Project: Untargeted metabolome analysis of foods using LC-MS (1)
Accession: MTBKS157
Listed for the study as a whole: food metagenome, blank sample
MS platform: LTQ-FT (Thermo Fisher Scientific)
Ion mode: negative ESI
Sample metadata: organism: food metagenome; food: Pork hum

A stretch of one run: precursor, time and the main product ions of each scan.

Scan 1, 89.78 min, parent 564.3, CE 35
<pre>
1. 504.4  100
</pre>

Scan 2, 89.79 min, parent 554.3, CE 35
<pre>
1. 504.4  100
</pre>

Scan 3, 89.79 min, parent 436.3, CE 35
<pre>
1. 140.0  11
2. 196.0  100
3. 239.2  35
4. 375.4  77
5. 377.4  8
6. 393.4  3
</pre>

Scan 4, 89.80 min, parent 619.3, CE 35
<pre>
1. 223.0  35
2. 241.0  36
3. 259.2  8
4. 295.0  7
5. 303.3  56
6. 315.1  100
7. 333.1  12
8. 439.3  15
9. 575.6  6
10. 601.6  8
</pre>

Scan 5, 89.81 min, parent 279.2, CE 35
<pre>
1. 233.3  3
2. 234.5  3
3. 235.2  9
4. 237.3  2
5. 242.7  4
6. 243.8  21
7. 259.3  5
8. 260.7  10
9. 261.4  100
</pre>

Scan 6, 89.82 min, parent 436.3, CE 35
<pre>
1. 139.9  14
2. 196.0  100
3. 239.3  25
4. 375.3  88
5. 393.4  4
</pre>

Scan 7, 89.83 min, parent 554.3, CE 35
<pre>
1. 493.3  3
2. 504.3  100
</pre>

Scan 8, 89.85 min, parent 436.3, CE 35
<pre>
1. 140.0  7
2. 152.9  2
3. 196.0  100
4. 197.1  4
5. 239.3  19
6. 240.3  4
7. 375.3  71
8. 376.3  15
9. 393.3  2
</pre>

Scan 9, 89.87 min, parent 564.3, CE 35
<pre>
1. 504.4  100
2. 505.3  11
</pre>

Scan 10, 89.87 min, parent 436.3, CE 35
<pre>
1. 139.9  10
2. 153.0  4
3. 196.0  100
4. 197.1  6
5. 239.2  20
6. 240.3  4
7. 375.3  73
8. 376.3  16
9. 393.4  4
</pre>

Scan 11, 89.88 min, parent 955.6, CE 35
<pre>
1. 436.4  100
2. 875.4  8
</pre>

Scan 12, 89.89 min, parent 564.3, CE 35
<pre>
1. 504.5  23
2. 505.4  100
3. 506.4  95
4. 520.4  4
5. 530.3  2
</pre>

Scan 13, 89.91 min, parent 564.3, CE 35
<pre>
1. 504.4  100
2. 505.3  10
</pre>

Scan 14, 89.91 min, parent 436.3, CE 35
<pre>
1. 140.0  7
2. 152.9  2
3. 196.0  100
4. 197.0  5
5. 239.3  23
6. 240.3  5
7. 375.3  69
8. 376.4  14
9. 393.3  3
</pre>

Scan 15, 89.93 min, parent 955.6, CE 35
<pre>
1. 436.4  100
2. 875.7  6
</pre>

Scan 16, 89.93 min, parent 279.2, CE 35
<pre>
1. 205.0  3
2. 235.2  7
3. 235.9  3
4. 237.3  6
5. 243.0  4
6. 243.9  20
7. 251.3  12
8. 260.2  3
9. 261.3  100
10. 261.9  4
</pre>

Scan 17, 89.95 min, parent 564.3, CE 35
<pre>
1. 504.4  100
2. 505.3  14
</pre>

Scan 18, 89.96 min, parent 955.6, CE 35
<pre>
1. 436.4  100
2. 875.7  3
</pre>

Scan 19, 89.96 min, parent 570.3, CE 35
<pre>
1. 465.3  3
2. 483.4  100
3. 534.2  4
</pre>

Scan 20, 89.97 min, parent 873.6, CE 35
<pre>
1. 279.4  11
2. 295.3  8
3. 375.6  10
4. 380.3  9
5. 431.2  11
6. 436.4  100
7. 593.5  11
8. 702.2  7
9. 812.1  15
10. 855.2  12
</pre>

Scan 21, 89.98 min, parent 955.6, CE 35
<pre>
1. 436.4  100
2. 437.3  30
3. 876.8  2
</pre>

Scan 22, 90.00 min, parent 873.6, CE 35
<pre>
1. 436.4  100
2. 593.5  6
3. 623.4  9
4. 640.0  19
5. 792.5  4
6. 793.5  4
7. 812.2  4
8. 812.8  4
9. 837.5  8
10. 854.3  7
</pre>

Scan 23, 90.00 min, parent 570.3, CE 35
<pre>
1. 465.5  3
2. 483.4  100
3. 534.2  2
</pre>

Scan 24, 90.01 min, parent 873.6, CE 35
<pre>
1. 347.4  9
2. 436.5  100
3. 437.4  38
4. 456.6  13
5. 554.0  11
6. 593.4  9
7. 594.5  11
8. 803.5  16
9. 814.6  88
10. 815.4  16
</pre>

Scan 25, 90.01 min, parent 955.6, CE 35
<pre>
1. 375.4  2
2. 436.4  100
3. 437.4  41
4. 444.2  4
5. 876.5  3
</pre>

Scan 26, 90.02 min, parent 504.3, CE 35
<pre>
1. 279.3  100
2. 307.4  7
3. 436.4  60
4. 468.2  5
</pre>

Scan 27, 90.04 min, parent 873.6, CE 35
<pre>
1. 250.5  5
2. 297.2  5
3. 436.3  100
4. 792.6  9
5. 793.5  3
6. 812.7  5
</pre>

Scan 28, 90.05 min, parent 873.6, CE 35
<pre>
1. 414.9  6
2. 431.4  5
3. 436.3  43
4. 437.5  31
5. 578.5  6
6. 794.7  7
7. 814.6  100
8. 815.5  48
9. 828.5  6
10. 856.7  9
</pre>

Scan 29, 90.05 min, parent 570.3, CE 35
<pre>
1. 465.3  3
2. 483.4  100
3. 534.2  3
</pre>

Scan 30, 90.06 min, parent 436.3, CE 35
<pre>
1. 140.0  12
2. 196.0  100
3. 197.1  38
4. 198.1  12
5. 239.4  11
6. 240.3  25
7. 375.4  18
8. 376.3  91
9. 377.4  20
10. 394.3  5
</pre>

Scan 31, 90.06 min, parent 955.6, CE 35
<pre>
1. 436.4  100
2. 437.3  33
3. 876.5  4
</pre>

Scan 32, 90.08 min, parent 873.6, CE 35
<pre>
1. 295.4  11
2. 432.4  7
3. 436.4  71
4. 437.4  9
5. 508.5  13
6. 723.6  12
7. 802.3  9
8. 813.5  12
9. 814.5  100
10. 815.3  34
</pre>

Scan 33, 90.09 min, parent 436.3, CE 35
<pre>
1. 140.0  10
2. 196.0  100
3. 197.0  34
4. 198.0  8
5. 239.2  10
6. 240.3  25
7. 375.3  12
8. 376.3  99
9. 377.4  23
10. 394.4  7
</pre>

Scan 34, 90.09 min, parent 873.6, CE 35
<pre>
1. 262.9  25
2. 431.3  19
3. 437.5  34
4. 634.8  20
5. 727.1  9
6. 814.6  43
7. 815.7  100
8. 816.6  10
9. 829.6  10
10. 843.4  8
</pre>

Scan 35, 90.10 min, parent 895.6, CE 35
<pre>
1. 375.3  3
2. 436.4  100
3. 834.5  7
4. 835.5  11
5. 836.5  9
</pre>

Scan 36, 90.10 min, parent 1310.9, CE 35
<pre>
1. 765.1  100
</pre>

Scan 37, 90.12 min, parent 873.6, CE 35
<pre>
1. 295.1  20
2. 431.4  10
3. 436.7  29
4. 437.5  73
5. 531.2  20
6. 545.6  9
7. 804.5  28
8. 814.3  11
9. 815.4  59
10. 816.4  100
</pre>

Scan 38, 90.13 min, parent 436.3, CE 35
<pre>
1. 139.9  9
2. 196.0  100
3. 197.0  36
4. 198.0  12
5. 239.3  10
6. 240.3  22
7. 241.4  4
8. 375.3  12
9. 376.3  81
10. 377.4  25
</pre>

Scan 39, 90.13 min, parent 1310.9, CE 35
<pre>
1. 389.3  18
2. 943.1  72
3. 970.0  100
4. 1106.0  81
5. 1128.0  41
6. 1249.7  86
</pre>

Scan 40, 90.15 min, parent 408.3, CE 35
<pre>
1. 128.0  21
2. 279.2  100
3. 364.5  23
4. 389.4  14
5. 390.3  85
</pre>

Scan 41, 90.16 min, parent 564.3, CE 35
<pre>
1. 504.4  100
</pre>

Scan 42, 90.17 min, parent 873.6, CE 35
<pre>
1. 271.1  10
2. 436.5  22
3. 437.4  100
4. 438.5  26
5. 713.5  20
6. 743.6  33
7. 795.7  26
8. 815.8  36
9. 816.4  20
10. 821.8  18
</pre>

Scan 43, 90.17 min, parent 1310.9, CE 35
<pre>
1. 795.4  58
2. 881.4  100
3. 1127.9  88
4. 1141.8  61
</pre>

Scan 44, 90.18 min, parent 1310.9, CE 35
<pre>
1. 365.9  47
2. 1105.9  30
3. 1249.7  100
4. 1267.7  39
5. 1289.6  26
</pre>

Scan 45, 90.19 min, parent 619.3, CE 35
<pre>
1. 223.1  27
2. 241.1  27
3. 259.2  24
4. 303.3  83
5. 315.1  100
6. 333.2  17
7. 372.7  3
8. 436.5  10
9. 439.3  7
10. 600.4  6
</pre>

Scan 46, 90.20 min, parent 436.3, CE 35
<pre>
1. 140.0  9
2. 152.9  3
3. 196.0  100
4. 239.3  27
5. 375.3  76
6. 393.4  3
</pre>

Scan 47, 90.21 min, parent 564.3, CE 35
<pre>
1. 504.4  100
</pre>

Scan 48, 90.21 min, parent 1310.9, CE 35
<pre>
1. 1045.5  100
</pre>

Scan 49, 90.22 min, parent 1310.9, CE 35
<pre>
1. 1025.8  40
2. 1252.6  100
</pre>

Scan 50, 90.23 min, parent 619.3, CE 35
<pre>
1. 223.0  28
2. 241.0  36
3. 259.2  5
4. 303.3  47
5. 315.1  100
6. 333.2  18
7. 436.4  20
8. 439.4  4
9. 477.4  4
10. 558.1  4
</pre>

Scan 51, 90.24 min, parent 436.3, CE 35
<pre>
1. 140.0  7
2. 153.0  4
3. 196.0  100
4. 239.2  27
5. 375.3  82
6. 393.5  4
</pre>

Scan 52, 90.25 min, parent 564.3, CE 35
<pre>
1. 504.4  100
</pre>

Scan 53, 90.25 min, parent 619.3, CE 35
<pre>
1. 222.9  17
2. 241.1  25
3. 259.3  8
4. 279.1  3
5. 303.3  43
6. 315.1  100
7. 333.1  24
8. 436.3  15
9. 600.6  3
10. 601.5  4
</pre>

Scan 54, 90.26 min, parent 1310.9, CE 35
<pre>
1. 1129.9  100
2. 1132.4  100
</pre>

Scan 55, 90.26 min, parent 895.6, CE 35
<pre>
1. 375.4  2
2. 436.5  100
3. 834.6  7
4. 835.6  2
5. 836.6  5
</pre>

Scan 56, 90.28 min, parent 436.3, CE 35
<pre>
1. 139.9  10
2. 153.0  3
3. 196.0  100
4. 239.3  25
5. 375.3  90
6. 393.4  2
</pre>

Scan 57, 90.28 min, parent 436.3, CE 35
<pre>
1. 139.9  9
2. 153.0  3
3. 196.0  100
4. 197.1  11
5. 239.2  21
6. 240.2  10
7. 375.3  55
8. 376.3  37
9. 393.4  3
10. 394.4  2
</pre>

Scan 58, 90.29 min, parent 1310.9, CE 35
<pre>
1. 1250.9  100
</pre>

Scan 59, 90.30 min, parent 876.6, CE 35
<pre>
1. 436.5  26
2. 437.6  17
3. 693.2  2
4. 786.4  7
5. 799.7  4
6. 805.6  2
7. 816.9  33
8. 817.6  100
9. 832.8  3
10. 858.0  7
</pre>

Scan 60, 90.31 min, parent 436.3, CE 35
<pre>
1. 140.0  8
2. 153.0  2
3. 196.0  100
4. 197.1  15
5. 239.2  20
6. 240.2  8
7. 375.3  62
8. 376.3  33
9. 393.4  3
</pre>
